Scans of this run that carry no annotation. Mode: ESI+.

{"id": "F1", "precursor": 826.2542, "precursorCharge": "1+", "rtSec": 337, "msms": [[112.0870,0.145],[157.1086,0.045],[159.1005,0.119],[175.1190,0.153],[184.0718,0.054],[201.0983,1.000],[318.1128,0.332],[504.1888,0.163],[518.2037,0.384],[519.2064,0.079]]}

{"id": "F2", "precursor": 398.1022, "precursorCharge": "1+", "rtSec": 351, "msms": [[113.0596,0.015],[158.0501,0.053],[209.0787,0.015],[291.0477,0.034],[304.0964,0.020],[319.1198,0.024],[321.0577,0.014],[370.1077,0.599],[371.1110,0.065],[398.1025,1.000]]}

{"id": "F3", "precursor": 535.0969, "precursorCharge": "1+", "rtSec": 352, "msms": [[326.0789,0.228],[340.0945,0.144],[341.1024,1.000],[342.1057,0.152],[372.0662,0.032],[374.0829,0.025],[378.0589,0.024],[406.0544,0.031],[507.1019,0.104],[535.0970,0.204]]}

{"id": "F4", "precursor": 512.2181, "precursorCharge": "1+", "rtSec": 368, "msms": [[154.1340,0.046],[162.0221,0.060],[182.1289,1.000],[183.1323,0.054],[303.1018,0.129],[304.0954,0.034],[319.1205,0.062],[331.0967,0.859],[332.1000,0.112],[484.2235,0.065]]}

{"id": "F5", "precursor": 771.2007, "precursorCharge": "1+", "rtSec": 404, "msms": [[272.0837,0.124],[291.0478,0.090],[292.0970,0.133],[293.1049,0.269],[298.0865,0.107],[316.0972,0.827],[317.1021,0.133],[318.1128,0.122],[344.0922,1.000],[345.0961,0.115]]}

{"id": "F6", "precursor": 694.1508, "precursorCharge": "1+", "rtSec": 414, "msms": [[113.0598,0.032],[123.0807,0.032],[318.1126,0.026],[332.0481,0.074],[340.0949,0.715],[341.1026,1.000],[342.1068,0.113]]}

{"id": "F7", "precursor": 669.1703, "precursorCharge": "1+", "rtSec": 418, "msms": [[298.0866,0.223],[316.0971,0.241],[317.1288,1.000],[318.1346,0.177],[326.0815,0.095],[343.1081,0.285],[344.0924,0.247],[360.1109,0.497],[361.1165,0.104],[362.1260,0.093]]}

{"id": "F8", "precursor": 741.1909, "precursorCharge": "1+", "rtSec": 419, "msms": [[272.0836,0.127],[274.0628,0.120],[290.0399,0.118],[293.1050,0.284],[307.0426,0.115],[316.0972,0.891],[317.1036,0.194],[318.1126,0.155],[333.0583,0.169],[344.0922,1.000]]}

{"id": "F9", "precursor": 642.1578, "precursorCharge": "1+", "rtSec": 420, "msms": [[105.0336,0.442],[123.0417,0.082],[123.0806,0.098],[274.0625,0.345],[279.0480,0.084],[291.0476,1.000],[292.0509,0.102],[293.1053,0.135],[307.0424,0.197],[332.0916,0.071]]}

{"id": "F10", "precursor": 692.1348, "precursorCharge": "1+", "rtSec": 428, "msms": [[123.0805,0.055],[285.0349,0.040],[303.0896,0.049],[318.1128,0.948],[319.1161,0.112],[331.0403,0.210],[339.0868,0.063],[340.0948,1.000],[341.0997,0.174],[381.1216,0.040]]}

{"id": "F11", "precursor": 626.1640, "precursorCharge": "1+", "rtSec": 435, "msms": [[288.1022,0.035],[316.0972,0.930],[317.1023,0.183],[348.0692,1.000],[349.0724,0.130]]}

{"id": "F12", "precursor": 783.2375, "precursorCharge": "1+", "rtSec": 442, "msms": [[140.1071,0.112],[272.0834,0.090],[292.0970,0.085],[293.1049,0.246],[316.0972,0.735],[317.1041,0.167],[318.1126,0.118],[333.0583,0.109],[344.0922,1.000],[345.0957,0.127]]}

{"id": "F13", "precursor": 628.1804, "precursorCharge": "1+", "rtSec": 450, "msms": [[291.0478,1.000],[292.0510,0.114],[304.0970,0.158],[305.1001,0.023],[309.0584,0.057],[317.1035,0.062],[318.1138,0.067],[319.1207,0.234],[320.1246,0.038],[350.0849,0.024]]}

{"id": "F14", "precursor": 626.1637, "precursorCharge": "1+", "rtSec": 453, "msms": [[272.0835,0.132],[289.0685,0.198],[291.0476,0.249],[292.0555,1.000],[293.0586,0.101],[316.0972,0.164],[317.0634,0.589],[317.1010,0.102],[318.1133,0.200],[348.0692,0.093]]}

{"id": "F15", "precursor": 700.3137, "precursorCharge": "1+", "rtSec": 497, "msms": [[659.2879,1.000],[660.2911,0.220],[700.3145,0.156]]}

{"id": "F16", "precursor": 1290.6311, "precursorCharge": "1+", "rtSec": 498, "msms": [[123.0418,0.051],[214.8732,0.038],[313.8750,0.041],[525.1791,0.146],[581.2433,0.929],[582.2462,0.106],[637.3061,1.000],[637.4677,0.040],[638.3076,0.130],[1077.3528,0.037]]}

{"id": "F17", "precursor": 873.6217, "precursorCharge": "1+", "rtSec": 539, "msms": [[315.1572,0.033],[441.2980,0.832],[442.3013,0.126],[455.3137,1.000],[456.3168,0.123],[482.3249,0.021],[496.3406,0.028]]}

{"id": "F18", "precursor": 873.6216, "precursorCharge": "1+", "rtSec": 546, "msms": [[100.0179,0.029],[267.1210,0.026],[315.1560,0.051],[369.1043,0.028],[441.2981,0.860],[442.3006,0.084],[455.3138,1.000],[456.3161,0.100],[476.5293,0.027],[658.1511,0.026]]}

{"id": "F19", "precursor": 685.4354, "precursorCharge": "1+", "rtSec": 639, "msms": [[123.0415,0.199],[137.0574,0.107],[179.0677,0.055],[195.0993,0.095],[209.0788,0.073],[253.1044,0.104],[329.1564,0.058],[330.3701,0.057],[508.1092,0.060],[685.4357,1.000]]}

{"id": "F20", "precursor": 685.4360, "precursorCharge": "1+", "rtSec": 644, "msms": [[120.9663,0.064],[123.0418,0.075],[137.0576,0.049],[164.0085,0.105],[181.0837,0.042],[209.0788,0.034],[226.9518,0.097],[523.4722,0.066],[545.4537,0.087],[685.4367,1.000]]}

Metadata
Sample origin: Streptomyces sp.
Acquired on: Q Exactive
This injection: material: culture extract; method: C18 reversed phase, positive mode DDA, Q Exactive; medium: ISP-2 agar; extract: methanol; time: 14 days
Project: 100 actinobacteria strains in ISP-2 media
